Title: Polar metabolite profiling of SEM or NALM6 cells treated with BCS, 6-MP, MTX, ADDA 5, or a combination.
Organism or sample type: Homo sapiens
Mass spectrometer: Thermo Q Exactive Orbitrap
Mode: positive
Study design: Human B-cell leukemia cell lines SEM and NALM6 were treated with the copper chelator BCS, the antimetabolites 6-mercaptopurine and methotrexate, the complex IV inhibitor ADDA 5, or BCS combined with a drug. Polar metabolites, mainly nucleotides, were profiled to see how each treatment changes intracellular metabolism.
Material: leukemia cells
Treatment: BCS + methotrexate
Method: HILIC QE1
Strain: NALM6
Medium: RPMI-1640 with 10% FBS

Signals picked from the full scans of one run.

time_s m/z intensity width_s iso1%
608 158.117 5.5e4 59 -
608 507.260 4.7e4 44 -
608 330.336 4.7e4 8 -
610 529.985 7.8e5 23 10
610 428.036 6.8e5 28 -
610 348.070 5.6e5 26 13
610 364.065 4.6e5 16 -
610 164.067 3.1e5 26 -
610 123.040 2.5e5 13 -
610 746.097 1.3e5 24 -
610 139.017 1.3e5 41 -
610 308.063 1.2e5 26 -
610 207.061 1.1e5 122 -
610 236.123 8.2e4 13 -
610 151.050 7.9e4 73 -
610 241.067 6.9e4 10 -
610 523.998 6.8e4 16 -
610 383.093 6.4e4 65 -
610 268.066 6.3e4 13 -
610 317.061 6.3e4 11 -
610 753.970 6.0e4 8 -
611 180.044 1.3e5 37 -
611 152.056 1.2e5 16 -
611 282.132 7.5e4 41 -
611 276.195 5.8e4 75 -
613 124.099 6.0e4 11 -
614 124.082 8.0e5 8 -
614 124.093 3.3e5 8 -
614 124.096 1.4e5 15 -
614 335.071 8.8e4 28 -
614 450.018 6.2e4 36 -
614 239.012 5.2e4 52 -
614 438.123 5.1e4 8 -
616 74.023 1.0e5 15 -
618 116.034 2.6e5 13 -
618 131.045 1.1e5 15 -
618 375.063 9.0e4 10 -
618 429.038 8.9e4 26 -
618 407.041 4.8e4 8 -
619 88.039 4.5e5 16 -
